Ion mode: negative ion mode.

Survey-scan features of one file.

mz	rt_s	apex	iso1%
451.661	354	1.7e1	-
449.662	354	1.6e1	-
299.774	355	2.1e1	-
521.316	355	1.6e1	-
100.928	355	1.5e1	-
148.895	356	2.3e1	-
246.930	357	2.0e1	-
316.856	357	1.0e1	-
250.932	358	2.5e1	-
322.748	358	2.3e1	-
244.857	359	2.3e1	-
236.860	359	2.0e1	-
341.094	360	3.3e1	-
687.933	360	2.8e1	-
200.885	360	1.4e1	-
309.778	361	2.5e1	-
527.690	361	1.6e1	-
364.712	362	2.6e1	-
394.819	362	1.4e1	-
250.937	363	2.8e1	-
220.825	363	2.6e1	-
529.704	363	2.1e1	-
414.749	363	1.8e1	-
214.826	363	1.7e1	-
312.775	364	2.0e1	-
163.886	364	1.8e1	-
143.895	365	3.2e1	-
529.687	365	2.7e1	-
192.881	365	1.5e1	-
310.775	366	3.5e1	-
270.859	366	2.6e1	-
174.890	366	1.3e1	-
427.787	366	1.1e1	-
148.897	367	2.7e1	-
115.916	367	1.5e1	-
190.883	368	3.0e1	-
457.774	368	1.5e1	-
404.687	368	9.6e0	-
202.886	369	2.4e1	-
222.817	369	1.9e1	-
449.658	369	1.6e1	-
362.715	370	3.4e1	-
204.880	370	1.0e1	-
220.821	371	3.4e1	-
102.933	371	2.4e1	-
418.787	371	1.9e1	-
219.827	372	2.1e1	-
636.560	372	1.1e1	-
244.857	373	2.2e1	-
142.894	373	2.1e1	-
429.795	373	2.1e1	-
236.864	373	1.7e1	-
247.927	373	1.5e1	-
234.869	373	1.4e1	-
527.693	374	1.5e1	-
610.589	374	1.2e1	-
145.892	375	2.7e1	-
586.571	375	1.3e1	-
101.963	375	1.3e1	-
316.862	376	1.8e1	-
188.883	377	1.8e1	-
184.883	377	1.8e1	-
390.804	377	1.8e1	-
638.596	377	1.1e1	-
180.936	379	1.1e1	-
246.926	380	2.7e1	-
238.862	380	2.5e1	-
244.848	380	2.3e1	-
450.657	380	1.6e1	-
324.747	380	1.6e1	-
357.711	380	1.4e1	-
248.933	381	2.7e1	-
236.858	381	1.4e1	-
405.704	381	1.4e1	-
300.784	382	3.2e1	-
184.887	382	1.5e1	-
174.855	382	1.3e1	-
218.819	383	2.0e1	-
247.935	383	1.3e1	-
202.888	384	2.9e1	-
366.713	384	2.5e1	-
320.755	384	2.1e1	-
496.711	384	2.0e1	-
204.881	384	1.8e1	-
296.782	384	1.7e1	-
239.863	384	9.1e0	-
178.854	385	1.9e1	-
414.744	385	1.9e1	-
605.342	385	1.7e1	-
418.783	386	2.5e1	-
219.822	386	1.6e1	-
187.881	387	2.2e1	-
401.796	387	1.9e1	-
244.852	388	2.2e1	-
174.891	388	1.7e1	-
260.815	388	1.6e1	-
559.637	388	1.4e1	-
641.587	388	1.2e1	-
322.743	389	1.9e1	-
178.876	389	1.3e1	-
235.811	389	1.0e1	-
527.683	390	2.2e1	-
192.884	390	1.9e1	-
394.810	390	1.2e1	-
675.542	390	1.0e1	-
617.653	390	9.1e0	-
220.824	391	2.7e1	-
377.700	391	1.6e1	-
236.856	391	1.5e1	-
189.881	391	1.4e1	-
436.672	391	1.4e1	-
214.826	392	1.9e1	-
200.889	392	1.9e1	-
450.657	392	1.7e1	-
642.629	392	1.5e1	-
422.772	392	1.3e1	-
596.570	392	1.0e1	-
298.785	393	3.1e1	-
360.710	393	2.4e1	-
246.854	393	2.4e1	-
145.896	393	2.1e1	-
536.677	393	1.9e1	-
420.773	393	1.4e1	-
538.675	393	1.1e1	-
240.858	394	3.4e1	-
188.880	394	2.0e1	-
178.841	394	1.3e1	-
102.931	395	1.8e1	-
238.861	395	1.8e1	-
299.775	396	2.3e1	-
540.706	396	8.6e0	-
364.702	397	1.8e1	-
158.935	397	1.2e1	-
250.936	398	3.3e1	-
320.751	398	2.4e1	-
496.716	398	2.2e1	-
361.720	398	1.8e1	-
316.749	398	1.0e1	-
145.892	399	2.2e1	-
439.656	399	1.0e1	-
419.777	400	1.3e1	-
297.791	400	1.1e1	-
335.787	400	1.1e1	-
493.706	400	9.5e0	-
220.820	401	2.8e1	-
362.720	401	2.8e1	-
218.818	401	2.3e1	-
447.668	401	1.6e1	-
234.863	401	1.6e1	-
100.927	401	1.4e1	-
586.628	401	8.4e0	-
144.889	402	3.1e1	-
322.749	402	2.7e1	-
363.710	402	2.5e1	-
246.930	402	2.4e1	-
163.882	402	2.1e1	-
188.881	402	2.0e1	-
186.881	402	1.9e1	-
115.916	402	1.6e1	-
247.932	402	1.6e1	-
377.695	402	1.5e1	-
557.619	402	1.5e1	-
174.889	402	1.1e1	-
136.887	402	9.6e0	-
243.803	402	7.1e0	-
436.679	403	2.0e1	-
316.860	403	1.9e1	-
222.824	403	1.7e1	-
184.885	403	1.7e1	-
243.852	403	1.6e1	-
544.669	403	1.2e1	-
216.825	404	1.8e1	-
174.859	404	1.3e1	-
142.890	405	2.8e1	-
250.854	405	1.2e1	-
257.824	405	8.3e0	-
104.926	405	8.1e0	-
299.782	406	2.8e1	-
402.701	406	1.8e1	-
484.657	406	1.4e1	-
406.697	406	1.4e1	-
559.633	407	1.6e1	-
454.669	408	1.9e1	-
222.817	408	1.7e1	-
301.777	409	2.8e1	-
163.886	409	2.5e1	-
444.678	409	2.4e1	-
430.788	409	1.9e1	-
449.676	409	1.5e1	-
418.776	410	2.8e1	-
187.879	410	1.1e1	-
271.857	410	9.1e0	-
242.860	411	3.0e1	-
217.824	411	2.0e1	-
668.553	411	1.6e1	-
100.933	411	1.3e1	-
455.718	411	1.1e1	-
246.928	412	2.8e1	-
246.846	412	2.5e1	-
236.862	412	1.5e1	-
420.785	412	1.2e1	-
143.895	413	3.0e1	-
247.931	413	1.5e1	-
326.760	413	1.2e1	-
320.745	414	2.2e1	-
178.844	414	1.5e1	-
219.816	414	1.4e1	-
204.877	414	1.3e1	-
174.892	415	1.4e1	-
542.715	415	1.4e1	-
101.963	415	1.1e1	-
356.721	416	1.7e1	-
317.754	416	1.7e1	-
247.933	416	1.4e1	-
468.704	416	7.1e0	-
529.695	417	2.7e1	-
145.894	417	2.3e1	-
102.931	417	1.9e1	-
505.699	417	1.2e1	-
220.824	418	2.5e1	-
363.717	418	2.3e1	-
115.917	418	2.1e1	-
566.695	418	1.8e1	-
186.884	418	1.0e1	-
344.846	419	2.9e1	-
309.778	419	2.2e1	-
234.864	419	1.3e1	-
166.883	420	2.2e1	-
246.925	420	2.2e1	-
646.635	420	1.0e1	-
243.806	420	8.1e0	-
148.895	421	2.7e1	-
250.935	421	2.5e1	-
202.886	422	2.6e1	-
450.669	422	1.9e1	-
710.540	422	1.4e1	-
420.783	422	1.2e1	-
244.850	423	3.4e1	-
342.852	423	2.0e1	-
257.827	423	1.5e1	-
506.606	423	1.2e1	-
401.801	424	1.8e1	-
264.811	424	1.8e1	-
188.880	424	1.7e1	-
412.743	424	1.3e1	-
769.557	424	7.1e0	-
360.716	425	2.7e1	-
340.850	425	2.4e1	-
494.709	425	2.3e1	-
218.821	425	1.9e1	-
359.715	425	1.9e1	-
246.930	425	1.9e1	-
190.882	426	2.9e1	-
362.707	426	2.9e1	-
217.817	426	1.3e1	-
555.620	426	1.1e1	-
429.795	427	3.0e1	-
242.856	427	2.6e1	-
529.711	427	2.1e1	-
200.884	427	1.8e1	-
457.769	429	2.0e1	-
451.661	429	1.6e1	-
404.703	430	1.5e1	-
206.869	430	9.1e0	-
240.862	431	3.5e1	-
237.868	431	1.8e1	-
163.885	431	1.7e1	-
406.700	431	1.6e1	-
102.961	431	1.5e1	-
461.751	431	1.0e1	-
405.697	431	1.0e1	-
413.734	431	1.0e1	-
584.576	431	9.1e0	-
202.887	432	2.7e1	-
187.883	432	1.7e1	-
192.883	432	1.3e1	-
236.862	433	2.0e1	-
368.731	433	1.6e1	-
387.753	433	1.3e1	-
144.893	434	3.3e1	-
166.887	434	2.0e1	-
219.822	434	1.6e1	-
305.857	434	1.1e1	-
208.860	434	9.1e0	-
429.783	435	2.9e1	-
117.921	435	1.0e1	-
342.847	436	2.7e1	-
217.821	436	2.3e1	-
222.820	436	1.8e1	-
301.775	437	2.7e1	-
220.824	438	3.4e1	-
414.751	438	2.1e1	-
158.929	438	1.6e1	-
262.816	439	2.9e1	-
100.930	439	1.5e1	-
429.794	440	2.3e1	-
450.670	440	1.9e1	-
309.769	440	1.8e1	-
261.824	440	1.4e1	-
430.788	440	1.4e1	-
403.702	440	1.3e1	-
301.779	441	3.5e1	-
250.936	441	2.8e1	-
745.337	441	2.8e1	-
204.880	441	1.6e1	-
101.966	441	1.5e1	-
316.862	441	1.3e1	-
310.773	442	3.5e1	-
244.854	442	2.3e1	-
247.929	442	1.1e1	-
362.729	443	2.4e1	-
418.782	443	2.2e1	-
530.691	443	1.7e1	-
525.686	443	1.6e1	-
476.648	443	1.1e1	-
736.574	443	7.9e0	-
303.776	444	3.5e1	-
393.099	444	2.5e1	-
200.888	444	2.4e1	-
184.883	445	1.8e1	-
166.887	445	1.7e1	-
174.856	445	1.5e1	-
248.935	446	2.3e1	-
243.854	446	2.1e1	-
442.667	446	1.6e1	-
101.964	447	1.8e1	-
626.621	447	1.1e1	-
584.572	447	1.0e1	-
294.796	447	1.0e1	-
745.359	448	1.5e1	-
300.777	449	3.5e1	-
137.004	449	2.1e1	-
246.932	449	2.0e1	-
192.880	449	1.4e1	-
142.889	450	3.0e1	-
299.778	450	2.7e1	-
104.925	450	1.1e1	-
496.720	451	2.3e1	-
189.885	451	1.3e1	-
440.689	451	1.3e1	-
472.649	451	8.1e0	-
102.932	452	2.5e1	-
359.717	452	2.1e1	-
320.749	452	2.1e1	-
236.861	452	1.9e1	-
402.799	452	1.0e1	-
342.838	453	2.6e1	-
646.636	453	2.0e1	-
441.689	453	1.3e1	-
538.702	453	1.3e1	-
403.705	453	1.0e1	-
270.857	454	3.1e1	-
259.816	454	2.0e1	-
247.933	454	1.5e1	-
316.855	454	1.3e1	-
245.814	454	1.1e1	-
240.856	455	3.5e1	-
340.850	455	2.6e1	-
218.820	455	2.5e1	-
214.824	455	1.9e1	-
316.755	455	1.8e1	-
188.878	455	1.4e1	-
340.845	456	2.2e1	-
148.899	456	1.9e1	-
137.005	456	1.9e1	-
262.811	456	1.9e1	-
446.649	456	1.6e1	-
508.636	456	1.4e1	-
447.667	456	1.4e1	-
298.790	457	2.7e1	-
319.750	457	1.9e1	-
630.617	457	1.1e1	-
750.505	457	9.1e0	-
320.744	458	2.1e1	-
234.865	458	1.5e1	-
117.924	458	1.5e1	-
477.678	459	1.1e1	-
418.769	460	2.3e1	-
245.807	460	1.5e1	-
180.939	461	9.1e0	-
246.852	462	2.7e1	-
484.693	462	1.8e1	-
361.705	462	1.7e1	-
174.891	462	1.6e1	-
261.813	462	1.4e1	-
357.705	462	1.3e1	-
129.932	462	9.1e0	-
102.934	463	2.9e1	-
322.748	463	2.2e1	-
365.722	463	2.1e1	-
184.886	463	2.0e1	-
222.820	463	1.8e1	-
257.824	463	1.5e1	-
551.611	463	1.5e1	-
463.747	463	9.1e0	-
145.896	464	2.2e1	-
250.933	464	1.8e1	-
671.535	464	1.2e1	-
258.826	465	2.2e1	-
204.881	465	1.4e1	-
